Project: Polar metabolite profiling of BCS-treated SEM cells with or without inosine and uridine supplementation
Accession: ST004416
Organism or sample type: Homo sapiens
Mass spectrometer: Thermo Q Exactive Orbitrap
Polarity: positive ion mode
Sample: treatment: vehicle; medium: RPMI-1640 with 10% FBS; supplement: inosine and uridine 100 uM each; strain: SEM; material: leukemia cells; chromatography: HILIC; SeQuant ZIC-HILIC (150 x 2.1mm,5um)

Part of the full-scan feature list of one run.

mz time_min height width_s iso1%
298.039 7.98 2.8e5 15 -
151.048 7.98 2.0e5 6 -
211.169 7.98 1.6e5 22 -
428.384 7.98 1.3e5 13 -
256.175 7.98 1.3e5 14 -
225.039 7.98 1.2e5 8 -
71.939 7.98 1.1e5 17 -
130.033 8.00 3.2e5 8 -
400.253 8.00 1.6e5 36 -
117.102 8.00 9.8e4 6 -
203.062 8.00 9.5e4 12 -
263.002 8.02 1.9e5 14 -
169.986 8.02 1.8e5 6 -
409.089 8.02 1.5e5 30 -
442.036 8.02 1.4e5 22 -
130.043 8.03 7.4e5 17 -
147.067 8.03 6.5e5 14 -
130.041 8.03 4.2e5 17 -
147.066 8.03 3.9e5 13 -
620.435 8.03 2.2e5 41 -
526.431 8.03 1.7e5 6 -
75.031 8.03 1.5e5 21 -
149.077 8.03 1.4e5 8 -
433.330 8.03 1.1e5 20 -
507.126 8.05 4.8e5 14 -
377.166 8.05 1.9e5 29 -
419.110 8.05 1.5e5 25 -
273.018 8.07 2.8e5 16 -
91.054 8.07 1.2e5 25 -
419.081 8.09 4.8e5 47 -
387.053 8.09 2.7e5 10 -
250.111 8.09 2.2e5 11 -
297.081 8.09 2.0e5 9 -
376.052 8.09 1.9e5 11 -
427.099 8.09 1.8e5 26 -
848.131 8.09 1.4e5 10 -
523.048 8.11 5.8e5 11 -
85.028 8.11 4.3e5 9 -
74.060 8.11 3.4e5 21 -
208.045 8.11 3.1e5 22 -
732.551 8.11 2.6e5 20 -
470.076 8.11 2.3e5 7 -
454.118 8.11 2.1e5 46 -
736.099 8.11 2.0e5 7 -
288.069 8.11 1.7e5 7 -
200.068 8.11 1.2e5 10 -
315.002 8.11 1.1e5 8 -
773.075 8.13 5.7e5 10 -
365.071 8.13 5.0e5 15 -
85.052 8.13 4.8e5 22 -
147.086 8.13 3.8e5 20 -
501.065 8.13 3.4e5 8 -
206.066 8.13 3.4e5 20 -
130.059 8.13 3.4e5 26 -
92.016 8.13 3.2e5 14 -
127.021 8.13 3.0e5 16 -
758.081 8.13 2.5e5 15 -
508.054 8.13 2.2e5 14 -
130.037 8.13 2.2e5 28 -
143.049 8.13 2.1e5 22 -
190.119 8.13 1.9e5 14 -
417.066 8.13 1.3e5 16 -
365.105 8.15 8.9e5 18 -
167.048 8.15 6.9e5 17 -
319.063 8.15 6.7e5 22 -
398.033 8.15 5.0e5 13 -
200.025 8.15 4.3e5 18 -
473.119 8.15 3.5e5 11 -
130.034 8.15 3.4e5 11 -
130.065 8.15 3.3e5 18 -
418.960 8.15 3.1e5 18 -
301.114 8.15 3.1e5 9 -
285.057 8.15 3.1e5 17 -
337.073 8.15 3.0e5 13 -
135.080 8.15 3.0e5 38 -
611.085 8.15 3.0e5 15 -
147.057 8.15 2.9e5 14 -
666.129 8.15 2.7e5 15 -
433.094 8.15 2.5e5 22 -
126.017 8.15 2.3e5 10 -
274.091 8.15 2.0e5 20 -
269.026 8.15 1.6e5 8 -
775.071 8.15 1.6e5 9 -
386.092 8.15 1.4e5 8 -
482.405 8.15 1.4e5 7 -
271.043 8.15 1.1e5 10 -
537.042 8.17 9.0e5 18 33
296.097 8.17 4.2e5 24 -
108.011 8.17 3.7e5 17 -
185.056 8.17 3.5e5 22 -
399.033 8.17 2.9e5 18 -
97.028 8.17 2.7e5 7 -
112.023 8.17 2.1e5 17 -
626.978 8.17 1.9e5 21 -
415.063 8.17 1.7e5 14 -
258.060 8.17 1.7e5 23 -
253.032 8.17 1.5e5 14 -
167.045 8.17 1.5e5 11 -
486.071 8.19 7.7e5 23 -
111.008 8.19 3.8e5 22 -
360.149 8.19 3.3e5 21 -
361.182 8.19 2.9e5 24 -
217.082 8.19 2.8e5 15 -
289.054 8.19 2.7e5 22 -
195.069 8.19 2.4e5 17 -
264.071 8.19 2.4e5 23 -
400.016 8.19 2.3e5 16 -
500.055 8.19 2.0e5 17 -
164.055 8.19 1.7e5 22 -
176.055 8.19 1.7e5 16 -
81.045 8.19 1.5e5 13 -
305.086 8.19 1.4e5 16 -
103.955 8.19 1.3e5 13 -
262.092 8.19 1.2e5 11 -
449.050 8.19 1.2e5 11 -
147.031 8.21 5.3e5 7 -
393.082 8.21 2.8e5 21 -
312.092 8.21 2.3e5 21 -
485.075 8.21 2.3e5 21 -
233.065 8.21 2.1e5 14 -
369.085 8.21 2.1e5 18 -
411.077 8.21 1.8e5 13 -
415.028 8.21 1.6e5 16 -
150.084 8.21 1.5e5 9 -
178.071 8.21 1.4e5 10 -
159.113 8.21 1.3e5 8 -
337.030 8.21 1.2e5 11 -
394.078 8.23 8.6e5 21 -
166.071 8.23 5.8e5 21 -
351.055 8.23 3.5e5 21 -
540.045 8.23 2.7e5 16 -
235.634 8.23 2.4e5 15 -
128.026 8.23 2.4e5 23 -
127.019 8.23 1.7e5 13 -
172.133 8.23 1.3e5 11 -
373.037 8.25 7.7e5 18 23
398.016 8.25 3.5e5 19 -
179.044 8.25 3.1e5 17 -
461.016 8.25 2.7e5 15 -
97.028 8.25 2.6e5 10 -
214.180 8.25 1.9e5 8 -
316.063 8.25 1.7e5 8 -
236.076 8.25 1.6e5 17 -
175.006 8.25 1.2e5 8 -
101.017 8.25 1.2e5 8 -
562.103 8.25 9.8e4 11 -
253.091 8.26 3.6e5 21 -
324.092 8.26 3.5e5 25 -
506.072 8.26 3.0e5 18 -
430.064 8.26 2.8e5 11 -
376.067 8.26 2.2e5 14 -
249.060 8.26 1.6e5 14 -
134.045 8.26 1.6e5 10 -
349.074 8.26 1.4e5 20 -
100.039 8.26 1.1e5 8 -
130.008 8.28 5.0e5 8 -
193.054 8.28 4.4e5 28 -
323.060 8.28 3.9e5 18 -
322.076 8.28 3.5e5 22 -
345.042 8.28 2.8e5 16 -
150.026 8.28 1.6e5 15 -
284.028 8.28 1.5e5 9 -
774.635 8.28 1.4e5 10 -
303.068 8.28 1.2e5 13 -
237.006 8.30 8.5e5 17 -
113.023 8.30 6.6e5 18 -
159.029 8.30 6.4e5 17 -
293.084 8.30 5.1e5 16 -
435.019 8.30 3.8e5 19 -
363.062 8.30 3.2e5 21 -
248.076 8.30 3.2e5 24 -
375.052 8.30 3.0e5 20 -
240.048 8.30 2.8e5 15 -
389.011 8.30 2.2e5 20 -
197.056 8.30 2.2e5 22 -
310.039 8.30 1.7e5 20 -
377.028 8.30 1.6e5 24 -
228.090 8.30 1.2e5 11 -
335.081 8.32 8.6e5 25 -
215.066 8.32 6.0e5 17 -
268.102 8.32 5.6e5 22 -
347.058 8.32 5.0e5 21 -
245.076 8.32 4.8e5 9 -
567.056 8.32 3.7e5 21 -
214.032 8.32 3.5e5 23 -
415.084 8.32 3.2e5 14 -
416.062 8.32 3.2e5 20 -
218.066 8.32 2.9e5 21 -
158.154 8.32 2.6e5 18 -
363.052 8.32 2.3e5 22 -
213.122 8.32 1.9e5 8 -
380.088 8.32 1.8e5 10 -
272.043 8.32 1.7e5 9 -
758.566 8.32 1.5e5 15 -
449.090 8.32 1.3e5 5 -
743.088 8.34 5.9e5 16 37
459.073 8.34 3.5e5 39 -
106.086 8.34 3.5e5 24 -
301.053 8.34 3.1e5 9 -
413.037 8.34 2.3e5 13 -
131.162 8.34 2.0e5 17 -
329.047 8.34 1.9e5 17 -
507.064 8.34 1.9e5 14 -
88.039 8.36 7.4e5 9 -
184.006 8.36 5.3e5 5 -
340.086 8.36 3.7e5 16 -
742.091 8.36 3.6e5 11 -
291.068 8.36 2.9e5 23 -
145.097 8.36 2.5e5 7 -
492.114 8.36 2.4e5 15 -
260.076 8.36 2.1e5 21 -
303.118 8.36 2.0e5 11 -
292.972 8.36 1.6e5 9 -
342.102 8.38 7.2e5 24 -
87.044 8.38 6.8e5 15 -
74.024 8.38 6.1e5 15 -
239.066 8.38 5.2e5 15 -
157.061 8.38 3.2e5 9 -
391.085 8.38 1.2e5 8 -
551.073 8.40 6.7e5 19 33
172.060 8.40 4.4e5 24 -
134.058 8.40 4.3e5 11 -
416.067 8.40 4.0e5 28 -
147.030 8.40 2.6e5 5 -
106.050 8.40 2.4e5 18 -
252.107 8.42 7.9e5 9 -
156.042 8.42 7.4e5 9 -
80.973 8.42 3.2e5 7 -
166.062 8.42 3.0e5 25 -
130.011 8.44 8.5e5 8 -
507.114 8.44 4.6e5 11 -
90.091 8.44 2.1e5 17 -
75.031 8.44 2.0e5 7 -
155.042 8.46 7.5e5 6 -
111.055 8.46 2.8e5 21 -
153.071 8.47 5.7e5 13 -
89.055 8.47 5.7e5 9 -
131.056 8.47 3.1e5 11 -
130.066 8.47 2.8e5 33 -
368.090 8.49 7.9e5 13 -
222.029 8.49 7.3e5 10 -
389.121 8.49 6.5e5 8 -
339.107 8.49 6.0e5 10 -
331.069 8.49 4.3e5 7 -
80.049 8.49 3.0e5 14 -
130.060 8.49 2.9e5 9 -
566.105 8.49 2.9e5 13 -
332.077 8.49 2.0e5 13 -
107.065 8.51 3.9e5 17 -
80.973 8.51 3.5e5 7 -
148.070 8.53 7.6e5 8 -
148.050 8.53 6.5e5 13 -
146.165 8.53 3.7e5 32 -
186.052 8.53 3.4e5 17 -
395.161 8.53 2.9e5 19 -
153.077 8.55 6.1e5 11 -
238.045 8.55 2.7e5 9 -
112.039 8.57 6.5e5 40 -
399.129 8.57 3.3e5 10 -
130.060 8.57 2.1e5 6 -
119.085 8.57 2.0e5 5 -
184.143 8.59 5.3e5 17 -
198.053 8.59 4.4e5 11 -
426.103 8.59 2.6e5 13 -
158.045 8.59 2.1e5 10 -
427.099 8.61 7.2e5 13 -
710.116 8.61 6.4e5 14 -
220.081 8.61 4.5e5 24 -
136.112 8.61 4.2e5 19 -
79.043 8.61 2.8e5 5 -
176.055 8.63 5.1e5 14 -
281.061 8.63 3.9e5 36 -
242.126 8.63 2.0e5 18 -
392.062 8.65 2.6e5 11 -
76.458 8.65 1.4e5 5 -
691.137 8.67 7.2e5 17 47
528.055 8.67 3.2e5 20 -
74.060 8.67 2.2e5 8 -
576.410 8.67 2.1e5 74 -
163.079 8.68 3.2e5 22 -
358.097 8.68 3.1e5 11 -
130.090 8.68 3.1e5 17 -
251.185 8.68 2.5e5 15 -
543.026 8.68 2.0e5 18 -
488.358 8.68 1.8e5 37 -
345.105 8.68 1.5e5 17 -
148.110 8.70 3.7e5 14 -
184.095 8.70 2.9e5 20 -
263.049 8.70 2.8e5 31 -
298.096 8.70 2.8e5 17 -
148.014 8.70 2.7e5 17 -
291.068 8.70 2.0e5 26 -
438.378 8.70 1.8e5 75 -
430.038 8.70 1.6e5 31 -
505.370 8.70 1.5e5 7 -
746.568 8.70 1.2e5 43 -
396.093 8.70 1.2e5 17 -
70.065 8.70 1.1e5 13 -
177.033 8.70 1.1e5 11 -
336.326 8.72 2.6e5 17 -
130.012 8.72 2.3e5 17 -
376.026 8.72 2.3e5 13 -
272.999 8.72 2.2e5 13 -
198.149 8.72 1.7e5 89 -
300.201 8.72 1.3e5 29 -
774.634 8.72 1.3e5 38 -
86.096 8.74 5.1e5 6 -
532.385 8.74 1.8e5 67 -
504.762 8.74 1.5e5 9 -
790.621 8.74 1.4e5 65 -
126.266 8.74 1.4e5 13 -
281.139 8.74 1.3e5 43 -
290.269 8.74 1.3e5 6 -
242.066 8.74 1.1e5 9 -
309.079 8.76 5.2e5 15 -
184.047 8.76 4.5e5 18 -
92.046 8.76 4.0e5 20 -
403.304 8.76 3.0e5 13 -
120.044 8.76 2.6e5 10 -
380.167 8.76 2.5e5 98 -
140.011 8.76 1.8e5 14 -
716.155 8.76 1.6e5 15 -
420.072 8.76 1.3e5 8 -
399.250 8.78 7.6e5 146 -
530.055 8.78 3.5e5 20 -
411.076 8.78 2.4e5 28 -
130.123 8.78 2.2e5 25 -
148.073 8.78 2.0e5 13 -
529.047 8.78 1.6e5 16 -
708.487 8.78 1.4e5 30 -
142.123 8.78 1.1e5 10 -
511.073 8.80 2.1e5 16 -
420.319 8.80 1.3e5 6 -
180.087 8.82 8.4e5 22 -
446.068 8.82 2.4e5 25 -
177.106 8.82 1.7e5 13 -
121.045 8.82 1.5e5 14 -
172.072 8.82 1.3e5 18 -
570.129 8.82 1.2e5 13 -
732.552 8.84 2.1e5 60 -
160.080 8.84 1.7e5 17 -
382.042 8.84 1.5e5 17 -
444.134 8.84 1.4e5 14 -
358.367 8.84 1.3e5 25 -
462.092 8.84 1.2e5 20 -
584.145 8.86 7.6e5 16 32
477.081 8.86 6.5e5 24 -
86.096 8.86 4.3e5 13 -
448.047 8.86 2.5e5 7 -
195.003 8.86 2.4e5 15 -
263.002 8.86 1.7e5 20 -
569.146 8.86 1.4e5 8 -
261.071 8.86 1.3e5 13 -
384.295 8.86 1.1e5 7 -
321.092 8.88 8.1e5 24 17
409.076 8.88 3.8e5 29 -
309.227 8.88 2.3e5 106 -
398.081 8.88 1.5e5 9 -
124.039 8.88 1.4e5 50 -
371.315 8.88 1.4e5 12 -
196.060 8.88 1.2e5 21 -
142.086 8.88 8.5e4 9 -
454.119 8.90 6.2e5 20 -
301.052 8.90 5.9e5 21 -
298.039 8.90 3.3e5 24 -
184.091 8.90 2.7e5 13 -
475.048 8.90 2.6e5 13 -
336.140 8.90 2.3e5 13 -
489.114 8.90 2.3e5 15 -
163.075 8.90 2.0e5 40 -
321.045 8.90 1.7e5 14 -
422.338 8.90 1.7e5 8 -
407.081 8.90 1.1e5 17 -
71.939 8.90 1.1e5 21 -
184.143 8.91 7.2e5 18 -
394.078 8.91 3.0e5 44 -
352.320 8.91 2.7e5 201 -
199.144 8.91 1.5e5 17 -
150.113 8.91 9.0e4 15 -
463.088 8.93 4.3e5 20 -
329.047 8.93 1.5e5 15 -
234.077 8.93 1.2e5 10 -
202.180 8.93 1.2e5 16 -
290.268 8.93 1.0e5 8 -
221.003 8.93 9.2e4 14 -
261.060 8.95 4.2e5 50 -
263.054 8.95 3.3e5 22 -
400.253 8.95 1.5e5 72 -
264.054 8.95 1.3e5 10 -
312.114 8.95 1.3e5 24 -
230.175 8.95 1.1e5 15 -
216.195 8.95 9.2e4 14 -
219.057 8.95 8.9e4 12 -
128.107 8.97 1.0e5 12 -
97.028 8.97 1.0e5 15 -
772.618 8.97 1.0e5 14 -
420.319 8.97 9.2e4 12 -
420.072 8.97 8.7e4 9 -
442.118 8.99 1.7e5 68 -
444.331 8.99 1.6e5 62 -
